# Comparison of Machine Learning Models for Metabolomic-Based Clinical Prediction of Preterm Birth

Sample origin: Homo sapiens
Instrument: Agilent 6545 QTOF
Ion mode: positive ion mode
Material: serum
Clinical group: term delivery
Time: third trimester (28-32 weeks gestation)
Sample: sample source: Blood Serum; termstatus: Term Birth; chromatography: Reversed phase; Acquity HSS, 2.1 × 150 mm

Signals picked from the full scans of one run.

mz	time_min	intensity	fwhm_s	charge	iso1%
243.054	3.75	8.8e2	6	-	-
383.136	3.75	7.9e2	2	-	-
122.545	3.75	7.8e2	3	-	-
271.052	3.75	6.4e2	3	-	-
249.070	3.75	2.2e3	5	-	-
151.076	3.75	1.2e3	5	-	-
240.120	3.75	6.3e2	7	-	-
169.086	3.76	2.7e3	3	1	12
200.089	3.76	2.2e3	3	-	-
653.361	3.76	1.9e3	4	-	-
205.103	3.76	1.2e3	4	-	-
133.538	3.76	8.6e2	7	-	-
127.041	3.76	8.0e2	4	-	-
105.070	3.76	6.4e2	7	-	-
193.094	3.76	2.8e3	4	-	-
207.062	3.76	2.3e3	6	-	-
252.133	3.77	1.7e3	3	-	-
303.140	3.77	1.5e3	8	-	-
206.117	3.77	6.4e2	4	-	-
181.087	3.78	1.7e3	2	-	-
129.102	3.78	1.1e3	4	-	-
245.099	3.78	2.9e3	4	1	11
180.099	3.78	2.8e3	5	-	-
330.178	3.78	1.4e3	3	1	24
359.166	3.78	1.2e3	3	-	-
446.224	3.78	6.2e2	15	-	-
343.031	3.79	4.6e3	3	-	-
233.126	3.79	2.6e3	3	-	-
319.135	3.79	2.0e3	3	1	18
140.107	3.79	1.3e3	3	-	-
283.164	3.79	1.3e3	4	1	22
155.106	3.80	2.9e3	3	-	-
226.112	3.80	2.2e3	10	-	-
257.045	3.80	7.7e2	3	-	-
239.088	3.81	2.0e3	6	1	16
546.295	3.81	1.3e3	15	-	-
140.068	3.81	1.2e3	13	-	-
125.107	3.82	2.5e3	4	-	-
267.120	3.82	2.5e3	7	1	18
556.308	3.82	1.1e3	9	-	-
617.313	3.82	1.1e3	8	1	29
464.234	3.82	9.4e2	4	-	-
144.101	3.82	4.2e3	3	1	8
448.240	3.82	1.3e3	11	-	-
315.147	3.82	1.1e3	4	3	42
178.083	3.83	2.5e3	3	-	-
271.114	3.83	1.7e3	11	-	-
293.098	3.83	6.9e2	5	-	-
102.091	3.83	1.7e3	4	-	-
295.130	3.83	1.4e3	4	-	-
210.080	3.83	6.7e2	6	-	-
229.104	3.84	4.5e3	4	-	-
139.075	3.84	9.3e2	6	-	-
243.083	3.84	2.3e3	6	1	14
111.080	3.84	1.4e3	6	-	-
248.127	3.84	9.6e2	3	-	-
160.169	3.84	7.7e2	4	-	-
323.195	3.84	6.6e2	3	-	-
431.232	3.85	1.1e3	12	-	-
146.059	3.85	1.1e3	4	-	-
290.158	3.86	2.9e3	4	1	15
193.083	3.86	2.7e3	6	-	-
144.080	3.86	9.8e2	4	-	-
181.083	3.86	5.0e3	5	-	-
294.133	3.86	4.0e3	4	-	-
483.256	3.86	2.7e3	15	1	27
97.065	3.86	9.5e2	6	-	-
118.065	3.86	6.9e2	3	-	-
490.250	3.87	6.7e2	10	-	-
505.300	3.87	1.4e3	10	1	33
153.090	3.87	6.9e2	7	-	-
285.129	3.88	2.0e3	6	-	-
185.115	3.88	1.9e3	3	-	-
215.088	3.88	1.8e3	4	-	-
524.282	3.88	8.9e2	3	-	-
287.145	3.88	6.4e2	2	-	-
370.105	3.88	6.2e2	3	-	-
307.128	3.89	3.0e3	7	-	-
171.065	3.89	2.9e3	5	-	-
257.135	3.89	9.3e2	4	-	-
125.523	3.89	6.7e2	4	-	-
212.127	3.90	4.6e3	5	1	17
138.091	3.90	2.6e3	3	-	-
196.095	3.90	1.7e3	4	-	-
309.180	3.90	7.5e2	7	-	-
256.024	3.91	1.4e3	4	-	-
215.027	3.91	9.0e2	6	-	-
289.151	3.91	7.2e2	19	-	-
191.044	3.91	1.1e3	4	-	-
104.536	3.91	7.7e2	3	-	-
236.115	3.91	6.2e2	6	-	-
529.292	3.92	1.2e3	17	-	-
310.127	3.92	8.7e2	6	-	-
273.063	3.92	7.1e2	5	-	-
134.546	3.92	6.3e2	7	-	-
359.166	3.92	1.5e3	6	-	-
240.159	3.92	1.2e3	4	-	-
330.177	3.92	1.2e3	3	-	-
404.214	3.93	2.5e3	8	-	-
243.119	3.93	2.0e3	10	-	-
233.125	3.93	1.5e3	4	-	-
208.094	3.93	1.4e3	4	-	-
246.169	3.93	4.0e3	3	1	15
179.127	3.93	1.6e3	3	-	-
374.203	3.94	3.8e3	3	1	20
125.107	3.94	2.8e3	3	-	-
88.039	3.94	1.7e3	4	-	-
295.131	3.94	1.5e3	3	-	-
478.250	3.94	1.2e3	8	-	-
521.294	3.94	6.6e2	10	-	-
225.159	3.94	4.3e3	4	1	16
147.041	3.94	3.3e3	3	1	8
289.124	3.94	2.5e3	4	1	12
195.062	3.95	2.3e3	8	-	-
191.029	3.95	1.3e3	4	-	-
194.117	3.95	9.2e2	4	-	-
172.096	3.95	8.2e2	4	-	-
123.080	3.96	4.6e3	3	-	-
247.078	3.96	2.5e3	4	-	-
105.033	3.96	2.2e3	3	-	-
121.534	3.96	8.9e2	4	-	-
256.117	3.96	7.2e2	5	-	-
148.562	3.96	6.5e2	3	-	-
182.115	3.96	4.0e3	3	-	-
80.507	3.96	1.1e3	4	-	-
176.068	3.96	9.5e2	3	-	-
303.131	3.96	9.5e2	3	-	-
344.226	3.96	8.8e2	3	-	-
255.169	3.96	6.7e2	3	-	-
101.020	3.97	3.5e3	3	-	-
206.012	3.97	1.9e3	3	-	-
124.076	3.97	1.3e3	4	-	-
241.068	3.97	6.4e2	6	-	-
77.038	3.97	6.3e2	3	-	-
192.063	3.97	5.0e3	3	-	-
170.081	3.97	1.3e3	4	-	-
320.124	3.97	9.4e2	3	-	-
229.141	3.97	8.5e2	4	-	-
291.166	3.98	3.1e3	3	1	17
211.057	3.98	1.2e3	5	-	-
269.134	3.98	1.1e3	2	-	-
163.039	3.98	9.9e2	3	-	-
203.028	3.98	9.9e2	4	-	-
589.318	3.98	2.7e3	16	1	31
499.250	3.98	8.2e2	4	-	-
515.282	3.99	4.6e3	8	1	24
183.101	3.99	3.6e3	8	-	-
543.277	3.99	1.3e3	7	-	-
218.138	3.99	6.9e2	8	-	-
214.045	3.99	6.8e2	4	-	-
764.429	3.99	1.8e3	6	-	-
654.346	4.00	1.6e3	6	1	33
501.266	4.00	9.5e2	16	-	-
284.159	4.00	6.6e2	4	-	-
559.308	4.00	2.2e3	11	-	-
158.048	4.00	2.0e3	3	-	-
265.104	4.00	1.4e3	7	-	-
283.114	4.00	9.4e2	13	-	-
182.995	4.00	8.9e2	4	-	-
557.293	4.00	7.4e2	18	1	34
601.318	4.00	6.4e2	7	-	-
151.073	4.01	1.2e3	3	-	-
167.031	4.01	1.0e3	4	-	-
127.038	4.01	7.7e2	5	-	-
199.057	4.02	3.0e3	4	-	-
137.534	4.02	1.2e3	4	-	-
112.515	4.02	9.0e2	3	-	-
686.370	4.02	6.2e2	9	-	-
728.381	4.02	1.7e3	5	1	35
386.203	4.02	1.2e3	14	1	30
305.147	4.02	9.7e2	4	-	-
97.065	4.02	9.1e2	9	-	-
307.161	4.02	6.8e2	6	-	-
290.159	4.03	4.4e3	4	-	-
179.067	4.03	3.9e3	4	1	12
363.161	4.03	1.5e3	3	-	-
198.110	4.03	7.5e2	7	-	-
253.104	4.03	3.5e3	4	1	12
700.387	4.03	2.9e3	11	1	33
255.120	4.03	2.0e3	11	-	-
261.068	4.03	6.9e2	3	-	-
287.145	4.04	2.4e3	3	1	21
667.377	4.04	1.4e3	7	-	-
612.334	4.04	9.5e2	15	-	-
595.326	4.04	6.5e2	14	-	-
158.117	4.04	6.4e2	7	-	-
196.058	4.05	2.4e3	3	-	-
112.533	4.05	6.7e2	3	-	-
251.088	4.05	1.4e3	3	-	-
218.075	4.05	9.7e2	4	-	-
174.112	4.06	2.3e3	3	-	-
524.282	4.06	1.5e3	8	1	40
536.269	4.06	7.6e2	3	-	-
213.073	4.07	3.1e3	3	-	-
189.050	4.07	1.8e3	4	-	-
463.289	4.07	7.8e2	3	-	-
284.184	4.07	7.0e2	3	-	-
293.185	4.08	2.4e3	3	1	19
100.075	4.08	1.6e3	9	-	-
165.048	4.09	1.3e3	4	-	-
